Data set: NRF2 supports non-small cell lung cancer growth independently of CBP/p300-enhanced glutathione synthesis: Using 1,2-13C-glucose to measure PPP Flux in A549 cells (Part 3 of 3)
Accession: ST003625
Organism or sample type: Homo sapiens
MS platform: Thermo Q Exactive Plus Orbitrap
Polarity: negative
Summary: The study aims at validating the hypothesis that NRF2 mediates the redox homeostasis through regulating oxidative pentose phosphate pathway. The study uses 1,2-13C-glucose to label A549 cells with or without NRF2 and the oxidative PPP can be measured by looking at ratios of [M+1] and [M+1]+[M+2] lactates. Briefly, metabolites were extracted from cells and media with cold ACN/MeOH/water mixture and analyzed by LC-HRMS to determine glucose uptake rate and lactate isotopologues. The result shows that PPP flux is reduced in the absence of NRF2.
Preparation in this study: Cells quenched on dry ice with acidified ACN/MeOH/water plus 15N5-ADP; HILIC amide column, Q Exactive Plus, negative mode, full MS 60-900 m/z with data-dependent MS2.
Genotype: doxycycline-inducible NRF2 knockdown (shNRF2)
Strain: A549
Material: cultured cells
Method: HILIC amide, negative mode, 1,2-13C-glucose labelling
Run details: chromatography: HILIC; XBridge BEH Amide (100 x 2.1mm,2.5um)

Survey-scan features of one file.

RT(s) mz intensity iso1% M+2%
599 82.953 4.3e6 - -
599 119.016 7.8e5 - -
599 88.039 1.8e6 - -
600 133.013 4.1e6 15 -
600 130.086 7.0e5 - -
600 193.026 3.3e5 - -
601 116.927 2.5e6 - -
601 88.039 1.8e6 - -
602 82.953 4.3e6 - -
602 179.037 4.1e5 - -
603 134.016 5.5e5 - -
604 82.953 4.4e6 - -
604 168.989 2.5e6 - -
604 84.950 1.6e6 - -
604 112.984 4.1e5 - -
604 116.927 2.5e6 - -
604 134.046 1.2e6 - -
604 91.030 8.7e5 - -
604 61.987 3.5e6 - -
604 134.017 5.7e5 - -
605 119.034 5.5e5 - -
605 88.039 1.8e6 - -
606 142.019 6.6e5 - -
606 82.953 4.2e6 - -
606 134.046 1.3e6 - -
606 111.019 9.6e5 - -
606 61.017 5.2e6 - -
608 82.953 3.9e6 - -
608 61.017 5.0e6 - -
609 119.016 8.1e5 - -
610 82.953 4.1e6 - -
610 88.039 1.8e6 - -
611 119.016 7.2e5 - -
612 61.987 3.4e6 - -
613 61.017 5.2e6 - -
613 82.953 4.3e6 - -
613 134.017 5.9e5 - -
613 130.086 6.6e5 - -
614 61.017 4.7e6 - -
614 82.953 4.4e6 - -
614 61.987 3.5e6 - -
614 88.039 1.7e6 - -
615 61.017 5.2e6 - -
615 111.019 9.1e5 - -
615 191.019 7.4e5 - -
616 133.013 3.8e6 - -
616 61.987 3.4e6 - -
616 116.927 2.4e6 - -
616 89.023 1.8e6 - -
616 135.020 6.4e5 - -
616 82.953 3.8e6 - -
617 130.086 6.4e5 - -
617 135.020 6.1e5 - -
617 111.019 9.0e5 - -
619 82.953 4.3e6 - -
620 119.016 7.7e5 - -
621 115.039 5.1e5 7 -
621 179.037 3.5e5 - -
621 61.017 4.9e6 - -
622 61.987 3.5e6 - -
622 82.953 4.3e6 - -
623 135.020 5.7e5 - -
624 82.953 4.2e6 - -
624 111.019 9.6e5 - -
625 119.016 7.8e5 - -
626 134.046 1.3e6 - -
626 130.086 6.4e5 - -
626 142.019 6.5e5 - -
626 135.020 5.9e5 - -
627 61.017 5.1e6 - -
627 82.953 4.2e6 - -
627 61.987 3.3e6 - -
629 133.013 3.5e6 - -
629 119.016 8.4e5 - -
629 129.055 4.6e5 - -
629 135.020 6.2e5 - -
630 82.953 4.4e6 - -
630 61.017 5.0e6 - -
630 61.987 3.3e6 - -
630 61.017 5.1e6 - -
631 61.017 5.1e6 - -
631 130.086 6.2e5 - -
632 133.013 3.4e6 - -
632 82.953 4.4e6 - -
634 61.017 5.0e6 - -
634 61.987 3.3e6 - -
634 82.953 3.9e6 - -
635 82.953 4.4e6 - -
635 61.987 3.4e6 - -
635 88.039 1.6e6 - -
635 142.019 6.6e5 - -
637 119.016 8.0e5 - -
637 111.019 8.8e5 - -
637 119.034 5.7e5 - -
638 121.028 5.1e5 11 -
638 61.017 5.1e6 - -
638 119.016 7.2e5 5 -
639 133.013 3.4e6 - -
639 61.987 3.3e6 - -
640 82.953 4.3e6 - -
640 84.950 1.6e6 - -
641 61.017 5.0e6 - -
641 133.013 3.3e6 - -
642 119.016 7.1e5 - -
642 116.927 2.2e6 - -
643 61.017 5.1e6 - -
643 96.968 1.2e6 - -
643 142.019 6.6e5 - -
643 130.086 6.0e5 - -
645 82.953 4.5e6 - -
645 61.987 3.1e6 - -
645 116.927 2.1e6 - -
645 114.055 6.1e5 - -
645 119.016 7.6e5 - -
646 129.055 4.6e5 - -
646 61.017 5.1e6 - -
646 82.953 4.2e6 - -
647 135.020 4.9e5 - -
647 61.017 5.1e6 - -
647 119.016 7.3e5 - -
649 61.017 5.1e6 - -
649 130.086 5.4e5 - -
649 82.953 4.2e6 - -
649 111.019 9.7e5 - -
650 61.017 5.1e6 - -
650 135.020 5.5e5 - -
650 84.950 1.5e6 - -
650 61.987 3.2e6 - -
651 61.987 3.1e6 - -
652 135.020 5.2e5 - -
653 88.039 1.6e6 - -
653 111.019 8.6e5 - -
654 133.013 3.2e6 - -
654 135.020 4.9e5 - -
654 61.987 3.2e6 - -
654 119.016 7.5e5 - -
655 135.020 4.2e5 - -
655 114.055 5.9e5 - -
656 61.017 5.0e6 - -
656 82.953 4.3e6 - -
656 84.950 1.4e6 - -
657 135.020 4.8e5 - -
658 133.013 3.0e6 - -
659 84.950 1.5e6 - -
659 119.016 7.7e5 - -
659 130.086 5.5e5 - -
659 82.953 4.3e6 - -
659 61.987 3.1e6 - -
660 116.927 2.0e6 - -
660 96.968 1.2e6 - -
661 89.023 1.7e6 - -
662 111.019 9.2e5 - -
663 88.039 1.5e6 - -
664 119.016 7.3e5 - -
664 82.953 4.3e6 - -
664 61.987 3.2e6 - -
666 61.017 4.9e6 - -
668 82.953 4.2e6 - -
668 61.987 3.1e6 - -
668 135.020 4.4e5 - -
668 133.013 2.9e6 - -
669 112.984 4.2e5 - -
670 135.020 4.4e5 - -
670 61.017 4.8e6 - -
671 133.013 2.8e6 - -
673 82.953 4.6e6 - -
673 135.020 4.5e5 - -
675 61.987 3.0e6 - -
675 119.016 7.3e5 - -
676 133.013 2.7e6 - -
676 61.987 3.2e6 - -
676 135.020 4.3e5 - -
677 135.020 4.1e5 - -
677 179.037 3.6e5 - -
678 61.017 5.2e6 - -
678 133.013 2.8e6 - -
678 142.019 6.8e5 - -
678 112.984 4.2e5 - -
679 115.039 5.7e5 - -
679 135.020 4.0e5 - -
680 133.013 2.9e6 - -
680 119.034 6.1e5 - -
681 91.030 7.9e5 - -
682 82.953 4.3e6 - -
682 218.006 3.6e5 - -
683 135.020 4.1e5 - -
684 135.020 4.4e5 - -
684 84.950 1.5e6 - -
685 61.987 2.9e6 - -
685 89.023 1.9e6 - -
686 133.013 2.6e6 - -
686 82.953 4.4e6 - -
686 135.020 4.3e5 - -
686 61.987 2.9e6 - -
687 82.953 4.3e6 - -
689 119.016 6.8e5 - -
689 61.017 4.8e6 - -
690 82.953 4.1e6 - -
691 119.016 7.2e5 - -
691 135.020 4.0e5 - -
691 91.030 6.9e5 - -
691 82.953 4.3e6 - -
693 61.017 5.2e6 - -
694 89.023 1.8e6 - -
694 142.019 6.4e5 - -
695 61.017 5.0e6 - -
695 119.016 7.1e5 - -
695 119.034 5.6e5 - -
696 84.950 1.6e6 - -
697 61.017 5.0e6 - -
698 119.016 7.0e5 - -
698 135.020 3.9e5 - -
698 61.987 3.0e6 - -
699 119.016 6.6e5 - -
699 61.017 5.0e6 - -
699 135.020 3.7e5 - -
700 82.953 4.4e6 - -
700 84.950 1.5e6 - -
701 135.020 3.8e5 - -
702 61.017 5.1e6 - -
702 82.953 4.4e6 - -
702 84.950 1.6e6 - -
703 61.017 4.9e6 - -
705 135.020 3.9e5 - -
705 61.017 5.1e6 - -
705 119.016 7.6e5 - -
705 135.020 3.8e5 - -
707 61.017 5.0e6 - -
707 61.987 3.1e6 - -
707 82.953 4.4e6 - -
708 91.030 7.9e5 - -
708 119.016 7.1e5 - -
708 82.953 4.3e6 - -
708 119.034 6.0e5 - -
709 61.017 5.2e6 - -
710 82.953 4.2e6 - -
711 61.017 5.2e6 - -
711 61.987 2.9e6 - -
711 133.013 2.3e6 - -
713 82.953 4.6e6 - -
713 88.039 1.3e6 - -
713 135.020 3.7e5 - -
713 61.987 3.1e6 - -
713 119.016 7.6e5 - -
713 61.017 5.2e6 - -
715 142.019 6.7e5 - -
715 119.016 7.4e5 - -
716 89.023 1.8e6 - -
717 61.017 5.1e6 - -
717 135.020 3.3e5 - -
718 61.017 5.1e6 - -
718 61.987 3.0e6 - -
718 82.953 4.3e6 - -
718 133.013 2.4e6 - -
719 111.019 8.0e5 - -
719 133.013 2.2e6 - -
719 82.953 4.5e6 - -
719 91.030 8.0e5 - -
719 142.019 6.3e5 - -
719 179.037 3.6e5 - -
720 115.039 5.3e5 - -
720 61.017 4.9e6 - -
721 61.017 5.2e6 - -
721 61.017 5.1e6 - -
721 133.013 2.3e6 - -
722 61.017 5.1e6 - -
723 119.016 7.5e5 - -
723 82.953 4.5e6 - -
723 133.013 2.3e6 - -
723 111.019 8.0e5 - -
723 135.020 3.3e5 - -
724 82.953 4.4e6 - -
724 134.046 1.0e6 - -
726 135.020 3.2e5 - -
727 61.017 4.8e6 - -
727 119.016 6.9e5 - -
727 88.039 1.3e6 - -
727 135.020 3.5e5 - -
727 111.019 8.0e5 - -
727 82.953 4.2e6 - -
728 61.017 5.2e6 - -
728 61.987 3.1e6 - -
729 133.013 2.2e6 - -
731 82.953 4.4e6 - -
731 135.020 3.4e5 - -
732 84.950 1.7e6 - -
732 60.017 3.1e5 - -
733 61.987 3.0e6 - -
733 111.019 7.6e5 - -
734 82.953 4.1e6 - -
734 135.020 3.3e5 - -
736 119.016 7.5e5 5 -
736 135.020 3.2e5 - -
737 61.017 5.1e6 - -
737 82.953 4.6e6 - -
738 115.039 5.0e5 7 -
738 82.953 4.7e6 - -
738 61.987 3.2e6 - -
738 133.013 2.2e6 - -
739 119.016 7.5e5 - -
740 111.019 7.5e5 - -
740 115.039 5.1e5 - -
740 134.046 8.9e5 - -
741 135.020 3.4e5 - -
741 82.953 4.8e6 - -
743 135.020 3.2e5 - -
744 133.013 2.2e6 - -
745 61.017 5.0e6 - -
745 135.020 3.3e5 - -
746 119.016 8.0e5 - -
746 61.017 5.2e6 - -
747 91.030 8.1e5 - -
749 123.901 5.1e5 - -
749 82.953 4.8e6 - -
749 117.018 3.1e5 - -
750 82.953 4.7e6 - -
750 61.987 3.1e6 - -
750 115.039 5.5e5 - -
752 84.950 1.8e6 - -
753 61.987 3.1e6 - -
753 133.013 2.2e6 - -
753 119.016 8.0e5 - -
753 123.901 5.8e5 - -
753 129.055 4.9e5 - -
753 135.020 3.0e5 - -
754 82.953 5.1e6 - -
754 84.950 1.7e6 - -
755 135.020 3.1e5 - -
755 133.013 2.0e6 - -
755 115.039 5.6e5 - -
756 115.039 5.6e5 - -
757 119.034 6.8e5 - -
758 119.016 7.6e5 5 -
758 61.987 3.2e6 - -
759 84.950 1.8e6 - -
759 117.018 3.2e5 - -
760 84.950 1.8e6 - -
760 135.020 3.1e5 - -
761 82.953 5.1e6 - -
761 84.950 1.8e6 - -
762 115.039 6.0e5 - -
763 133.013 2.2e6 - -
763 89.023 2.0e6 - -
763 84.950 1.8e6 - -
764 61.987 3.2e6 - -
764 133.013 2.1e6 - -
764 119.034 7.3e5 - -
765 61.017 5.1e6 - -
766 119.016 8.6e5 - -
767 111.019 7.5e5 - -
767 61.987 3.4e6 - -
767 84.950 2.1e6 - -
767 91.030 9.6e5 - -
768 142.019 7.6e5 - -
769 89.023 2.1e6 - -
769 179.037 4.1e5 - -
770 91.030 9.8e5 - -
770 123.901 7.5e5 - -
771 61.987 3.4e6 - -
772 123.901 8.7e5 - -
772 311.169 9.1e5 18 -
773 325.184 1.1e6 21 6
774 339.200 8.2e5 24 -
774 125.899 3.8e5 - -
775 346.260 5.2e5 20 -
775 473.283 3.0e5 35 -
775 119.034 8.2e5 - -
775 256.236 6.7e5 10 -
776 119.016 9.8e5 - -
776 60.017 3.7e5 - -
776 61.987 3.9e6 - -
777 119.016 1.0e6 - -
779 61.987 4.3e6 - -
